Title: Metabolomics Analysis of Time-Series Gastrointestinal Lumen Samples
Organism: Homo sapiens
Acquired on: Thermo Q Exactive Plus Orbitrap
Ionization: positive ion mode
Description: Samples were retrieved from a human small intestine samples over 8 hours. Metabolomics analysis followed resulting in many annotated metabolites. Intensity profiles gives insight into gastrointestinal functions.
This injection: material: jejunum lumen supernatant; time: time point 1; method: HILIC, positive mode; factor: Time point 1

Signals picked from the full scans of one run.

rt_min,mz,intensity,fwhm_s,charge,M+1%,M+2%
1.07,334.2231,8.2e5,2,-,-,-
1.07,88.1122,8.2e5,6,-,-,-
1.07,332.2802,7.9e5,2,1,21,-
1.07,214.1458,6.7e5,12,1,7,-
1.07,179.0641,5.9e5,2,-,-,-
1.07,191.1798,4.9e5,3,-,-,-
1.07,151.1120,4.5e5,6,1,11,-
1.07,446.3121,4.0e5,2,-,-,-
1.07,438.3436,3.8e5,2,-,-,-
1.07,360.3115,3.5e5,2,-,-,-
1.07,474.3440,2.9e5,2,-,-,-
1.07,438.3795,2.9e5,2,-,-,-
1.07,225.0761,2.9e5,2,-,-,-
1.07,217.1075,2.2e5,2,-,-,-
1.07,124.1204,2.0e5,5,-,-,-
1.07,125.0963,1.7e5,4,-,-,-
1.07,229.1441,1.6e5,2,-,-,-
1.08,376.3066,6.5e5,2,-,-,-
1.08,235.1546,5.1e5,2,-,-,-
1.08,424.3642,4.9e5,2,-,-,-
1.08,348.2751,3.2e5,2,-,-,-
1.08,510.4376,3.0e5,2,-,-,-
1.08,252.1809,2.4e5,2,-,-,-
1.08,400.3066,1.8e5,2,-,-,-
1.09,136.0218,1.6e6,2,-,-,-
1.09,320.2439,5.7e5,2,-,-,-
1.09,496.4212,3.7e5,2,-,-,-
1.09,101.0599,3.1e5,2,-,-,-
1.09,217.1625,2.7e5,3,-,-,-
1.09,221.1389,2.1e5,2,-,-,-
1.09,415.3904,1.4e5,2,-,-,-
1.09,422.3747,8.4e5,2,1,29,-
1.09,200.2013,7.7e5,2,-,-,-
1.09,152.1073,3.4e5,2,-,-,-
1.09,482.4057,2.5e5,2,-,-,-
1.09,374.2910,2.4e5,3,-,-,-
1.09,420.3330,2.0e5,2,-,-,-
1.09,183.1386,2.0e5,2,-,-,-
1.09,225.1487,1.5e5,4,-,-,-
1.10,102.1279,1.3e6,5,-,-,-
1.10,468.3902,4.9e5,2,-,-,-
1.10,199.0966,2.8e5,2,-,-,-
1.10,554.4634,2.5e5,2,-,-,-
1.10,258.2435,2.4e5,2,-,-,-
1.10,268.2275,2.2e5,2,-,-,-
1.10,244.1547,2.0e5,3,-,-,-
1.10,274.1655,1.8e5,2,-,-,-
1.10,186.1857,1.6e5,2,-,-,-
1.11,224.1861,1.7e6,2,1,12,-
1.11,77.0388,1.5e6,2,-,-,-
1.11,180.1023,1.1e6,2,-,-,-
1.11,131.1069,9.7e5,2,-,-,-
1.11,73.0649,7.5e5,2,-,-,-
1.11,256.2277,7.2e5,2,1,13,-
1.11,252.2176,6.1e5,2,-,-,-
1.11,540.4480,4.1e5,2,-,-,-
1.11,216.1231,3.7e5,2,-,-,-
1.11,346.2596,3.7e5,3,1,12,-
1.11,318.2282,3.2e5,3,-,-,-
1.11,189.0548,3.0e5,2,-,-,-
1.11,240.1809,2.8e5,2,-,-,-
1.11,301.2854,2.6e5,2,-,-,-
1.11,257.2229,2.3e5,2,-,-,-
1.11,117.0912,2.0e5,3,-,-,-
1.11,214.0677,1.4e5,4,-,-,-
1.11,189.1490,1.4e5,2,-,-,-
1.12,172.1699,8.2e5,2,-,-,-
1.12,250.0716,6.4e5,2,1,15,-
1.12,124.0872,4.9e5,40,-,-,-
1.12,149.0600,3.2e5,3,-,-,-
1.12,242.2119,2.2e5,3,-,-,-
1.12,598.4896,2.0e5,2,-,-,-
1.12,526.4326,1.8e5,2,-,-,-
1.12,211.0973,1.6e5,3,-,-,-
1.13,163.1331,2.1e6,3,1,10,-
1.13,512.4167,4.2e5,2,1,31,-
1.13,212.0203,3.1e5,2,-,-,-
1.13,584.4740,3.1e5,2,-,-,-
1.13,142.0041,2.3e5,19,-,-,-
1.13,460.2703,2.2e5,4,1,18,-
1.13,136.1124,1.7e5,6,-,-,-
1.13,196.1800,1.4e5,7,-,-,-
1.13,250.1784,7.5e5,3,-,-,-
1.13,326.1240,6.6e5,2,-,-,-
1.13,211.1699,6.4e5,2,-,-,-
1.13,193.1592,6.1e5,2,1,14,-
1.13,113.0599,4.4e5,2,-,-,-
1.13,354.1555,4.2e5,2,-,-,-
1.13,175.1486,3.2e5,2,-,-,-
1.13,272.1500,2.5e5,2,-,-,-
1.13,202.1076,2.4e5,2,-,-,-
1.13,570.4588,2.3e5,2,-,-,-
1.13,236.1501,2.2e5,2,-,-,-
1.13,255.1230,2.0e5,2,-,-,-
1.13,219.1227,1.9e5,2,-,-,-
1.13,334.2028,1.7e5,2,-,-,-
1.13,414.2893,1.3e5,2,-,-,-
1.14,556.4427,4.5e5,2,-,-,-
1.14,211.1337,2.2e5,6,-,-,-
1.14,642.5153,1.5e5,2,-,-,-
1.15,74.0965,2.1e6,9,-,-,-
1.15,259.2387,7.3e5,2,1,15,-
1.15,246.1704,3.8e5,2,-,-,-
1.15,102.0915,3.7e5,2,-,-,-
1.15,191.1282,3.3e5,2,-,-,-
1.15,184.1701,3.0e5,2,-,-,-
1.15,432.2389,2.9e5,4,-,-,-
1.15,185.0813,2.9e5,3,-,-,-
1.15,628.5007,2.6e5,2,-,-,-
1.15,280.1762,2.4e5,2,-,-,-
1.15,149.1175,2.1e5,2,-,-,-
1.15,270.0979,1.8e5,2,-,-,-
1.15,404.2075,1.6e5,2,-,-,-
1.15,197.1541,1.5e5,2,-,-,-
1.15,207.0657,1.5e5,1,-,-,-
1.15,263.1494,1.4e5,2,-,-,-
1.16,183.1020,5.9e5,3,-,-,-
1.16,218.1392,2.3e5,2,-,-,-
1.16,235.0603,2.1e5,3,-,-,-
1.16,218.1024,1.9e5,2,-,-,-
1.16,292.2123,1.6e5,2,-,-,-
1.16,686.5422,1.4e5,2,-,-,-
1.17,600.4693,3.1e5,2,-,-,-
1.17,150.0917,2.6e5,3,-,-,-
1.17,200.1649,1.7e6,3,1,11,-
1.17,324.1254,1.3e6,2,1,12,-
1.17,109.0286,1.3e6,3,1,7,-
1.17,127.0392,1.2e6,2,-,-,-
1.17,336.2386,7.0e5,2,1,21,-
1.17,372.3478,6.1e5,2,-,-,-
1.17,296.0942,5.7e5,2,-,-,-
1.17,279.0677,5.1e5,2,-,-,-
1.17,187.0716,4.1e5,2,-,-,-
1.17,107.0857,4.1e5,4,-,-,-
1.17,458.3154,3.6e5,2,-,-,-
1.17,323.1292,3.3e5,2,-,-,-
1.17,245.2230,3.2e5,3,-,-,-
1.17,170.0451,3.0e5,3,-,-,-
1.17,672.5269,2.3e5,2,-,-,-
1.17,189.0548,1.8e5,2,-,-,-
1.17,81.0336,1.6e5,4,-,-,-
1.17,152.0710,1.4e5,2,-,-,-
1.18,108.0810,5.3e5,3,-,-,-
1.18,258.0976,4.8e5,2,-,-,-
1.18,397.2704,4.7e5,2,-,-,-
1.18,95.0493,4.2e5,38,-,-,-
1.18,194.0818,4.0e5,2,-,-,-
1.18,309.2275,2.1e5,2,-,-,-
1.18,378.3583,1.7e5,2,-,-,-
1.19,251.1858,1.8e6,3,1,12,-
1.19,227.1645,5.9e5,3,-,-,-
1.19,286.1291,5.4e5,2,-,-,-
1.19,241.0709,3.8e5,2,-,-,-
1.19,199.0603,3.7e5,2,-,-,-
1.19,303.2285,2.8e5,2,-,-,-
1.19,644.4958,2.2e5,2,-,-,-
1.19,209.1544,2.0e5,5,-,-,-
1.19,364.3425,1.7e5,2,-,-,-
1.20,244.1184,5.3e5,3,-,-,-
1.20,125.0236,4.0e5,3,-,-,-
1.20,290.2331,2.2e5,3,-,-,-
1.20,369.1221,1.7e5,2,-,-,-
1.20,260.1499,1.6e5,2,-,-,-
1.21,88.1122,8.9e5,7,-,-,-
1.21,363.2626,6.3e5,2,1,17,-
1.21,89.0599,5.3e5,3,-,-,-
1.21,471.3802,2.7e5,2,-,-,-
1.21,196.1190,2.6e5,3,-,-,-
1.21,85.3182,2.4e5,2,-,-,-
1.21,216.1959,2.2e5,2,-,-,-
1.21,198.1493,2.0e5,3,-,-,-
1.21,688.5203,1.9e5,2,-,-,-
1.21,179.0917,1.3e5,2,-,-,-
1.22,152.1284,7.3e5,2,-,-,-
1.22,136.0760,5.3e5,2,-,-,-
1.22,73.0649,4.1e5,2,-,-,-
1.22,134.0603,3.5e5,2,-,-,-
1.22,120.0446,3.0e5,2,-,-,-
1.22,502.3418,3.0e5,2,-,-,-
1.22,243.0897,1.4e5,1,-,-,-
1.22,217.1914,1.1e6,3,1,10,-
1.22,109.1014,8.4e5,3,-,-,-
1.22,176.0710,4.5e5,3,-,-,-
1.22,240.1446,2.8e5,2,-,-,-
1.22,232.1912,2.2e5,2,-,-,-
1.22,416.2682,1.7e5,2,-,-,-
1.23,80.0494,5.7e5,2,-,-,-
1.23,155.1070,4.8e5,3,-,-,-
1.23,179.1282,2.1e5,2,-,-,-
1.23,174.0916,2.0e5,2,-,-,-
1.23,223.1184,1.5e5,2,-,-,-
1.24,186.1492,5.8e5,5,1,13,-
1.24,214.0358,4.0e5,5,-,-,-
1.24,231.2070,1.9e5,3,-,-,-
1.24,94.0653,1.9e6,2,1,6,-
1.24,102.1279,1.2e6,5,-,-,-
1.24,88.1122,8.4e5,3,-,-,-
1.24,142.0866,6.7e5,2,-,-,-
1.24,168.0659,2.7e5,2,-,-,-
1.24,440.3406,1.9e5,2,-,-,-
1.24,318.1918,1.7e5,3,-,-,-
1.25,214.1483,6.1e5,6,-,-,-
1.25,284.1710,2.1e5,2,-,-,-
1.25,105.0449,2.0e5,24,-,-,-
1.25,546.3681,2.0e5,2,-,-,-
1.25,156.1023,1.4e5,3,-,-,-
1.25,78.0422,1.3e5,6,-,-,-
1.26,433.3331,2.9e5,2,-,-,-
1.26,190.0865,2.7e5,3,-,-,-
1.27,299.2336,1.1e6,2,-,-,-
1.27,103.0060,8.4e5,2,-,-,-
1.27,158.1179,6.0e5,2,-,-,-
1.27,152.1074,4.5e5,2,-,-,-
1.27,214.0298,3.8e5,4,-,-,-
1.27,462.3539,3.6e5,2,-,-,-
1.27,95.0857,3.6e5,3,-,-,-
1.27,105.0030,2.7e5,2,-,-,-
1.27,283.1524,2.5e5,2,-,-,-
1.27,344.2915,1.7e5,2,-,-,-
1.27,186.1131,1.5e5,2,-,-,-
1.27,532.3526,1.5e5,3,-,-,-
1.27,74.0966,2.1e6,1,-,-,-
1.27,238.2019,7.5e5,2,-,-,-
1.27,210.1705,6.2e5,3,-,-,-
1.27,196.0854,4.8e5,2,-,-,-
1.27,117.0912,3.9e5,2,-,-,-
1.27,590.3940,2.0e5,2,-,-,-
1.27,237.1704,2.0e5,3,-,-,-
1.27,214.0672,1.8e5,34,-,-,-
1.27,167.1070,1.6e5,4,-,-,-
1.27,215.1262,1.6e5,3,-,-,-
1.27,426.3250,1.4e5,2,-,-,-
1.27,263.0823,1.3e5,4,-,-,-
1.28,168.1023,1.8e6,2,1,11,-
1.28,294.1091,1.2e6,2,1,12,-
1.28,60.0447,8.6e5,7,-,-,-
1.28,419.3172,3.3e5,2,-,-,-
1.28,455.3458,2.8e5,2,2,76,-
1.28,322.1405,2.7e5,2,-,-,-
1.28,277.0824,2.3e5,2,-,-,-
1.29,216.1961,6.6e5,2,-,-,-
1.29,216.1599,3.8e5,2,-,-,-
1.29,287.2335,3.8e5,2,-,-,-
1.29,176.0711,3.4e5,2,-,-,-
1.29,318.1555,2.5e5,3,-,-,-
1.29,290.1241,2.4e5,2,-,-,-
1.29,255.0868,1.6e5,2,-,-,-
1.30,165.1126,5.5e5,2,-,-,-
1.30,238.0716,3.9e5,2,-,-,-
1.30,484.3669,2.5e5,2,-,-,-
1.30,182.1393,2.0e5,2,-,-,-
1.30,207.1135,1.9e5,2,-,-,-
1.30,448.3381,1.8e5,2,-,-,-
1.30,124.0396,1.8e5,3,-,-,-
1.30,289.2492,1.5e5,2,-,-,-
1.31,123.1170,9.1e5,1,-,-,-
1.31,136.0760,8.0e5,2,-,-,-
1.31,441.3302,3.5e5,2,-,-,-
1.31,477.3589,3.0e5,2,2,48,-
1.31,180.1023,1.7e5,6,-,-,-
1.31,117.1024,8.6e5,1,1,12,-
1.31,160.1335,2.3e5,2,-,-,-
1.31,153.1025,1.5e5,3,-,-,-
1.32,60.0447,9.4e5,1,-,-,-
1.32,283.1523,7.4e5,3,1,18,-
1.32,209.1388,3.0e5,2,-,-,-
1.32,219.0355,1.5e5,2,-,-,-
1.32,226.1653,1.4e5,2,-,-,-
1.33,169.1226,1.8e6,3,1,11,-
1.33,107.0857,1.5e6,3,1,10,-
1.33,151.1120,8.3e5,3,1,11,-
1.33,88.1122,8.3e5,6,-,-,-
1.33,186.1491,2.0e5,4,-,-,-
1.33,133.1014,1.9e5,3,-,-,-
1.33,463.3436,1.9e5,2,-,-,-
1.33,91.0544,1.8e5,4,-,-,-
1.33,93.0701,1.3e5,3,-,-,-
1.33,306.2281,2.1e6,3,1,17,-
1.33,124.0760,6.1e5,4,1,4,-
1.33,244.1548,5.0e5,2,-,-,-
1.33,272.2227,3.5e5,2,-,-,-
1.33,278.1968,3.2e5,3,-,-,-
1.33,94.0653,3.2e5,4,-,-,-
1.33,92.0371,3.2e5,7,-,-,-
1.33,106.0653,2.9e5,4,-,-,-
1.33,81.0700,1.8e5,3,-,-,-
1.33,300.1084,1.7e5,1,-,-,-
1.33,499.3721,1.5e5,2,-,-,-
1.33,254.2121,1.4e5,3,-,-,-
1.34,102.1279,1.4e6,4,-,-,-
1.34,96.0445,4.3e5,2,-,-,-
1.34,144.0481,1.9e5,2,-,-,-
1.34,571.4290,1.8e5,2,-,-,-
1.35,432.3884,1.9e5,13,-,-,-
1.35,521.3854,1.6e5,2,-,-,-
1.35,358.2418,1.5e5,4,-,-,-
1.36,209.0926,1.2e6,2,1,10,-
1.36,254.1504,4.6e5,2,-,-,-
1.36,211.1445,3.5e5,3,-,-,-
1.36,144.0658,2.9e5,2,-,-,-
1.36,182.1182,2.3e5,3,-,-,-
1.36,226.1193,1.8e5,2,-,-,-
1.36,197.1287,1.6e5,2,-,-,-
1.36,417.3152,1.5e5,3,-,-,-
1.37,88.1122,8.9e5,7,-,-,-
1.37,232.1546,3.0e5,2,-,-,-
1.37,154.0502,2.0e5,2,-,-,-
1.37,317.1965,1.6e5,2,-,-,-
1.37,394.2397,1.4e5,3,-,-,-
1.37,362.2542,1.4e5,2,-,-,-
1.37,158.0968,1.4e5,4,-,-,-
1.37,77.0388,1.3e6,3,1,7,-
1.37,163.0869,4.6e5,2,-,-,-
1.37,194.0819,2.2e5,2,-,-,-
1.38,125.0712,7.8e5,2,-,-,-
1.38,380.2237,2.1e5,4,-,-,-
1.38,223.1546,2.1e5,2,-,-,-
1.38,403.2997,1.6e5,4,-,-,-
1.39,102.1279,1.3e6,3,-,-,-
1.39,60.0447,8.6e5,8,-,-,-
1.39,177.1026,4.5e5,2,-,-,-
1.39,214.0296,3.8e5,2,-,-,-
1.39,198.1493,2.0e5,3,-,-,-
1.39,196.1799,1.7e5,14,-,-,-
1.40,74.0965,2.1e6,12,-,-,-
1.40,316.1398,7.2e5,4,1,15,-
1.40,288.1085,6.7e5,5,-,-,-
1.40,61.0399,5.3e5,27,-,-,-
1.40,271.0819,3.9e5,4,-,-,-
1.40,366.2078,1.8e5,2,-,-,-
1.41,250.0716,4.7e5,3,-,-,-
1.41,208.0971,1.7e5,4,-,-,-
1.41,208.1703,1.7e5,9,-,-,-
1.42,249.0875,1.2e6,2,-,-,-
1.42,266.1733,8.9e5,2,-,-,-
1.42,189.0550,4.6e5,2,-,-,-
1.42,274.0927,3.1e5,3,-,-,-
1.42,206.0814,1.4e5,2,-,-,-
1.42,166.0867,4.5e5,3,-,-,-
1.42,213.9824,2.7e5,3,-,-,-
1.42,293.0638,2.4e5,3,-,-,-
1.42,211.9839,2.2e5,2,-,-,-
1.42,142.0039,1.7e5,2,-,-,-
1.42,173.0815,1.7e5,2,-,-,-
1.43,152.0709,1.8e6,3,1,8,-
1.43,81.0336,1.3e6,2,-,-,-
1.43,272.1307,5.6e5,3,-,-,-
1.43,214.1494,4.7e5,4,-,-,-
1.43,193.0978,3.7e5,3,-,-,-
1.43,273.0876,2.5e5,3,-,-,-
1.43,239.0322,1.7e5,2,-,-,-
1.43,111.0442,1.5e5,2,-,-,-
1.43,271.1343,1.4e5,2,-,-,-
1.43,227.0725,1.4e5,2,-,-,-
1.44,302.1241,2.5e5,3,-,-,-
1.44,257.0663,1.7e5,2,-,-,-
1.44,74.0602,1.7e5,2,-,-,-
1.44,183.0655,1.7e5,2,-,-,-
1.44,102.1279,1.3e6,6,-,-,-
1.44,214.1126,1.5e5,4,-,-,-
1.45,116.0168,1.7e5,2,-,-,-
1.46,164.0709,2.0e5,3,-,-,-
1.46,166.0978,1.7e5,13,-,-,-
1.46,230.1756,1.0e6,2,-,-,-
1.46,212.1652,8.1e5,2,-,-,-
1.46,275.2336,5.1e5,2,-,-,-
1.46,119.0606,4.4e5,1,-,-,-
1.46,139.0869,1.8e5,3,-,-,-
1.46,252.1579,1.4e5,1,-,-,-
1.47,60.0447,8.6e5,1,-,-,-
1.47,138.0552,6.0e5,2,-,-,-
1.47,92.0371,3.1e5,3,-,-,-
1.47,243.1707,2.2e5,2,-,-,-
1.47,130.0865,1.7e5,3,-,-,-
1.48,257.2226,1.4e5,2,-,-,-
1.49,243.0899,6.0e5,2,-,-,-
1.49,306.1586,3.8e5,2,-,-,-
1.49,245.0872,1.9e5,2,-,-,-
1.49,410.1454,1.4e5,2,-,-,-
1.49,158.1179,1.4e5,3,-,-,-
1.49,196.1808,1.5e5,7,-,-,-
1.49,134.0966,1.4e5,2,-,-,-
1.50,198.1493,1.1e6,1,-,-,-
1.50,216.1598,1.1e6,1,-,-,-
1.50,261.2180,7.0e5,1,-,-,-
1.50,197.1288,2.9e5,2,-,-,-
1.50,100.0776,1.9e5,2,-,-,-
1.50,199.0967,1.4e5,2,-,-,-
1.50,238.1422,1.4e5,1,-,-,-
1.50,178.0865,1.3e5,6,-,-,-
1.51,152.0709,1.9e6,2,1,8,-
1.51,77.0388,1.6e6,9,-,-,-
1.51,234.0765,8.9e5,2,-,-,-
1.51,277.0824,6.3e5,2,-,-,-
1.51,322.1403,4.9e5,2,-,-,-
1.51,195.1135,4.4e5,2,-,-,-
1.51,193.0977,4.2e5,2,-,-,-
1.51,166.1230,1.9e5,2,-,-,-
1.51,132.1022,1.6e5,2,-,-,-
1.51,189.1024,1.5e5,1,-,-,-
